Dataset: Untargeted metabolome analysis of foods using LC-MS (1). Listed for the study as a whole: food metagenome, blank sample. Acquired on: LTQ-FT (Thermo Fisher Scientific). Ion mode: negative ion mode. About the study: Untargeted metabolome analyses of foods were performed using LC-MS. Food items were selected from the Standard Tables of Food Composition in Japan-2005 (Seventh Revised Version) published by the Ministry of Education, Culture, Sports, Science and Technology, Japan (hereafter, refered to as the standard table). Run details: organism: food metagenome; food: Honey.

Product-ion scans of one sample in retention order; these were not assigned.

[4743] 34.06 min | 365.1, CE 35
{183.0,2; 184.1,2; 215.2,10; 216.1,9; 227.1,4; 228.1,3; 237.1,4; 238.1,6; 245.4,3; 246.3,2; 285.1,3; 286.2,6; 303.2,57; 304.2,100; 306.2,2; 347.2,15; 348.2,28}

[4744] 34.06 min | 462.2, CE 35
{300.3,9; 342.4,10; 372.3,100; 384.3,5; 402.2,14; 408.3,4; 418.2,3; 426.3,10; 444.2,21}

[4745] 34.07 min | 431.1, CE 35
{143.1,4; 161.1,24; 169.1,3; 179.1,4; 221.2,10; 239.2,2; 245.1,2; 249.2,3; 251.2,4; 253.2,3; 263.2,5; 269.2,100; 323.2,4; 335.1,3; 341.2,9; 342.9,3; 359.0,4; 367.3,2; 370.3,4; 371.2,8; 385.2,22; 387.2,3; 395.1,2; 411.2,3; 412.4,10; 413.2,19; 414.3,2}

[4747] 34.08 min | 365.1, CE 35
{183.1,4; 215.2,11; 227.2,6; 237.1,5; 245.2,3; 285.2,5; 303.2,100; 347.2,24}

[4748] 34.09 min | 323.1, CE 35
{97.0,3; 98.8,2; 101.0,20; 112.9,30; 118.9,4; 125.0,7; 130.9,4; 143.0,25; 159.0,2; 161.0,100; 167.0,4; 178.9,21; 181.1,2; 203.0,9; 215.1,4; 221.0,13; 233.1,71; 235.1,10; 245.0,3; 250.8,3; 261.1,3; 263.1,5; 275.0,6; 277.2,21; 279.1,3; 293.2,6; 305.2,37}

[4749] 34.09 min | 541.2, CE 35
{199.2,7; 217.1,5; 241.0,2; 335.1,3; 342.6,2; 361.3,15; 379.2,100; 433.3,4; 451.1,19; 481.3,38; 495.1,4; 497.2,3; 503.2,3; 523.3,9}

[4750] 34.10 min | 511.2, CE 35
{149.0,7; 160.8,5; 179.0,19; 187.2,14; 197.3,4; 224.8,6; 229.2,12; 271.0,4; 277.2,12; 280.1,4; 305.5,5; 331.2,9; 333.2,11; 341.2,100; 349.4,25; 391.1,12; 399.3,4; 411.7,5; 419.1,4; 421.1,75; 433.2,4; 435.3,6; 449.4,4; 451.2,15; 455.1,4; 467.2,20; 482.0,4; 493.3,14}

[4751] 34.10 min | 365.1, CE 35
{183.1,3; 215.1,7; 216.1,10; 227.3,2; 228.1,4; 238.2,7; 286.2,7; 303.1,22; 304.1,100; 322.1,3; 347.1,9; 348.2,23}

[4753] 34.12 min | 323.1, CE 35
{96.9,2; 99.0,2; 100.9,20; 113.0,26; 115.1,3; 118.9,6; 125.0,6; 131.0,8; 137.0,3; 143.0,26; 155.0,3; 159.0,4; 161.0,100; 167.0,2; 173.0,2; 179.0,17; 203.1,12; 217.2,2; 221.1,15; 233.0,80; 235.1,9; 245.2,4; 263.1,5; 275.1,5; 277.1,25; 279.3,2; 293.1,7; 305.1,33}

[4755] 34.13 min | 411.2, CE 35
{291.0,2; 303.2,9; 365.2,100}

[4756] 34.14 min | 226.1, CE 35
{85.0,2; 93.9,3; 125.9,6; 144.0,2; 154.1,5; 164.1,6; 166.8,2; 179.0,29; 180.1,100; 182.3,4; 195.2,8; 197.5,18; 198.2,7; 208.4,9; 210.0,8; 211.3,2; 221.1,3}

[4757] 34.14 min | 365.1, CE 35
{183.2,3; 203.4,2; 215.1,5; 216.2,8; 228.2,7; 238.3,6; 245.3,2; 276.2,2; 286.1,6; 303.3,26; 304.2,100; 305.4,2; 306.2,2; 322.2,3; 347.2,11; 348.2,28}

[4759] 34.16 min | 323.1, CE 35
{101.0,26; 112.9,28; 119.0,4; 125.0,8; 128.9,2; 131.0,2; 143.0,26; 159.0,3; 161.0,100; 163.1,2; 167.1,6; 173.0,3; 179.0,20; 203.1,10; 209.0,3; 214.8,5; 221.1,16; 233.1,81; 235.0,11; 245.0,5; 250.9,2; 261.3,4; 263.1,6; 275.2,4; 277.0,21; 279.2,3; 293.2,6; 305.2,36}

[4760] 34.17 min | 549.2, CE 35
{221.0,4; 323.3,3; 325.2,2; 369.3,2; 387.4,11; 397.3,2; 411.3,2; 414.5,3; 435.4,4; 459.4,8; 461.4,3; 462.2,6; 468.1,4; 481.0,5; 489.2,5; 503.2,100; 505.2,6; 511.3,8; 512.1,3; 529.3,9; 530.7,3; 531.4,7}

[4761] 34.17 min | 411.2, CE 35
{291.1,2; 303.2,6; 321.3,3; 365.2,100}

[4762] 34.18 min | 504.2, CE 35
{161.1,2; 178.9,3; 261.1,35; 276.1,2; 323.1,7; 324.1,4; 341.2,2; 342.3,4; 384.2,100; 414.3,7; 460.3,3; 486.2,25}

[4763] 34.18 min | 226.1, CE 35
{79.9,2; 179.2,15; 180.0,100; 182.2,6; 208.2,5; 211.0,2}

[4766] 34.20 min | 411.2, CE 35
{303.2,7; 321.1,2; 365.2,100}

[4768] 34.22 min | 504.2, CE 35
{178.9,3; 261.2,40; 321.0,4; 323.4,3; 324.2,4; 342.2,6; 384.2,100; 413.8,4; 414.4,2; 485.2,2; 486.2,23}

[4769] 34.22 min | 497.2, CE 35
{173.1,7; 179.0,2; 317.2,4; 335.2,100; 377.2,5; 407.2,14; 437.3,23; 451.3,3; 461.1,4; 479.2,5}

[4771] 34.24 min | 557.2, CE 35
{276.1,11; 335.1,11; 345.4,5; 359.2,14; 377.4,42; 381.3,6; 392.2,6; 393.5,5; 395.2,73; 401.1,16; 423.3,8; 427.9,14; 431.1,10; 437.3,44; 438.2,9; 441.2,37; 442.3,50; 445.0,19; 461.1,18; 466.8,8; 468.3,10; 470.3,7; 477.3,6; 497.6,21; 511.3,100; 513.4,18; 521.3,19; 539.3,29}

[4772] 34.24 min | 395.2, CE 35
{179.0,14; 233.1,3; 299.1,10; 305.1,4; 335.0,2; 349.1,100; 377.3,6}

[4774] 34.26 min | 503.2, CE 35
{143.1,10; 160.9,46; 179.1,87; 203.1,13; 213.1,10; 221.1,79; 245.0,9; 261.2,7; 263.2,29; 281.0,45; 311.4,8; 323.1,100; 329.1,11; 340.5,21; 341.3,57; 371.1,17; 383.2,14; 395.2,8; 397.4,11; 401.1,28; 407.1,8; 413.3,31; 430.6,9; 443.3,12; 459.3,8; 467.2,18; 472.2,7; 485.1,35}

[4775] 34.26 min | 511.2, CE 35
{161.0,9; 179.0,13; 187.1,67; 221.0,9; 229.3,18; 245.4,5; 283.0,7; 319.0,15; 322.8,7; 326.0,10; 330.0,8; 331.2,33; 333.1,7; 341.2,100; 349.3,23; 379.0,7; 389.1,6; 391.3,21; 420.1,6; 421.3,55; 422.1,7; 449.1,10; 451.2,51; 465.1,8; 467.1,14; 480.7,17; 489.2,6; 493.4,44}

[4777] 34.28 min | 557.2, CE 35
{262.9,3; 277.2,4; 307.2,5; 334.9,5; 351.0,3; 359.2,9; 365.2,4; 377.2,12; 379.3,3; 395.1,28; 419.2,3; 427.1,3; 437.2,5; 441.4,5; 442.2,5; 461.3,7; 466.3,5; 481.2,3; 484.6,5; 485.3,4; 497.2,26; 511.3,100; 513.2,15; 521.3,9; 527.0,5; 527.6,3; 536.7,11; 539.3,18}

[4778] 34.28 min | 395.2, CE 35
{179.0,11; 214.8,2; 233.2,4; 258.9,3; 275.0,2; 299.1,7; 305.2,5; 323.2,2; 341.3,2; 349.2,100; 351.2,3; 377.2,4}

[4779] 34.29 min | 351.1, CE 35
{142.9,2; 177.0,3; 179.0,3; 305.0,100; 307.2,3; 323.1,5; 333.2,3}

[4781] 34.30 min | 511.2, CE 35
{179.0,24; 186.5,5; 187.2,17; 228.8,7; 241.1,5; 243.1,6; 266.3,5; 285.3,5; 295.4,6; 313.5,6; 328.8,5; 331.3,16; 333.3,6; 341.3,100; 345.1,5; 349.3,40; 357.4,5; 375.4,9; 383.1,5; 391.3,17; 415.3,6; 421.0,35; 451.1,20; 457.2,5; 464.9,6; 467.3,11; 475.1,24; 493.3,62}

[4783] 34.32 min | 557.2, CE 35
{274.1,3; 275.1,7; 303.4,4; 318.7,3; 335.1,4; 371.2,3; 377.3,29; 379.3,7; 388.3,4; 395.2,54; 421.1,4; 422.9,8; 430.8,3; 437.0,6; 438.2,7; 439.2,5; 441.3,21; 442.3,34; 451.2,4; 461.3,12; 467.2,14; 469.2,5; 497.4,11; 511.2,100; 513.0,12; 538.3,5; 539.3,27; 548.9,7}

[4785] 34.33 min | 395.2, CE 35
{118.9,3; 179.1,13; 229.0,2; 231.2,2; 233.2,3; 241.1,2; 255.6,3; 261.1,2; 299.1,10; 303.2,3; 313.8,5; 333.1,2; 335.3,4; 348.6,9; 349.3,100; 355.1,2; 375.2,2; 377.1,10}

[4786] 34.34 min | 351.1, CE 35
{143.0,3; 177.0,2; 179.0,3; 305.1,100; 307.1,3; 323.1,5; 333.3,2}

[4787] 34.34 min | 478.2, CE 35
{316.2,5; 358.2,7; 388.2,100; 400.3,4; 418.3,12; 442.4,3; 460.4,10}

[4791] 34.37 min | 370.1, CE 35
{307.2,4; 308.1,3; 323.2,26; 324.1,100}

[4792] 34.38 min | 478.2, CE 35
{316.2,6; 358.2,8; 388.3,100; 400.2,6; 418.4,16; 442.3,4; 460.3,13}

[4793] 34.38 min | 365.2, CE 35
{112.9,5; 118.9,7; 130.9,4; 141.1,2; 142.9,10; 161.1,16; 179.0,20; 183.0,3; 184.9,4; 200.6,2; 203.1,49; 215.1,12; 221.1,2; 227.2,5; 229.4,2; 237.2,9; 245.2,3; 269.0,8; 275.2,9; 285.2,9; 293.1,4; 303.2,77; 305.2,32; 319.2,5; 321.1,6; 323.2,5; 329.2,6; 347.2,100}

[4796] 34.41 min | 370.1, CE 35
{323.2,21; 324.2,100}

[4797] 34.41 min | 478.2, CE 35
{316.2,6; 358.2,9; 388.3,100; 400.3,5; 418.2,14; 424.3,2; 442.2,4; 460.3,10}

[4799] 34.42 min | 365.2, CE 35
{113.0,5; 118.9,14; 130.8,3; 140.9,4; 143.0,21; 161.0,29; 179.0,48; 185.1,5; 203.2,44; 237.2,6; 245.1,11; 251.3,4; 269.0,6; 274.8,11; 285.2,5; 291.2,3; 293.1,3; 301.2,3; 303.2,77; 304.4,3; 305.2,33; 319.1,7; 321.1,7; 323.3,6; 329.2,8; 337.1,5; 346.7,13; 347.3,100}

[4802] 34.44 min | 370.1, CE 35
{307.2,3; 308.3,2; 323.1,15; 324.1,100}

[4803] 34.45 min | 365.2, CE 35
{113.0,19; 119.0,16; 130.9,9; 143.1,28; 160.9,21; 178.9,58; 181.2,3; 182.9,4; 203.2,53; 215.1,4; 227.0,5; 237.0,7; 245.2,10; 260.9,4; 269.2,4; 275.1,9; 277.0,3; 293.2,6; 303.2,55; 305.1,42; 318.9,4; 321.1,9; 323.1,5; 329.3,5; 345.3,3; 347.2,100; 348.1,2; 355.4,2}

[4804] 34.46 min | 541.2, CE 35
{199.1,10; 217.1,16; 241.0,2; 259.2,4; 361.2,27; 379.3,100; 421.2,12; 451.3,17; 481.3,21; 497.2,4; 503.2,4; 523.3,13}

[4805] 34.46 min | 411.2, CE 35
{232.0,3; 292.0,9; 304.2,3; 322.1,16; 351.9,5; 365.3,28; 366.3,100}

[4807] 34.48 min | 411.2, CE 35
{231.9,4; 292.0,9; 304.1,2; 321.4,2; 322.0,9; 352.0,6; 365.3,13; 366.2,100; 368.2,3}

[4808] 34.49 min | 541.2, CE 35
{199.1,4; 213.2,4; 217.1,10; 317.2,2; 361.3,15; 379.3,100; 421.2,6; 451.2,21; 481.3,17; 503.3,5; 511.2,2; 523.4,14}

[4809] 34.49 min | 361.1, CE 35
{163.1,4; 181.1,100; 343.2,2}

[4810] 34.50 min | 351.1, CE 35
{305.2,100; 307.3,3; 323.3,4}

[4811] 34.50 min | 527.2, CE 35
{203.1,3; 257.2,3; 315.3,3; 329.1,4; 347.2,100; 365.3,9; 437.2,7; 446.1,2; 460.7,6; 467.3,9; 481.3,2; 483.4,5; 491.2,3; 497.2,3; 509.4,24}

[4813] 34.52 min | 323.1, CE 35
{101.0,19; 113.0,33; 119.0,6; 125.0,6; 130.9,7; 137.0,3; 143.0,23; 155.0,2; 159.0,2; 160.9,100; 167.0,4; 179.0,16; 197.0,4; 202.9,12; 209.1,3; 211.1,2; 215.1,2; 221.1,17; 233.1,68; 235.1,11; 251.2,3; 263.1,6; 275.0,8; 277.2,25; 279.2,2; 287.2,3; 293.2,5; 305.1,35}

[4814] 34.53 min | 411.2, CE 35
{292.0,8; 322.0,17; 352.1,4; 365.2,14; 366.2,100; 368.2,3; 382.0,2; 394.1,3}

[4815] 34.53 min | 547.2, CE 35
{181.1,100; 199.2,2; 207.2,5; 265.1,4; 349.2,5; 365.1,3; 367.2,4; 385.3,14; 419.6,4; 432.3,2; 451.3,3; 457.1,13; 458.4,3; 460.7,3; 466.0,5; 471.1,4; 493.4,2; 511.2,8; 529.5,3; 530.4,3; 533.5,3}

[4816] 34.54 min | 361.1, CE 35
{163.0,4; 181.0,100}
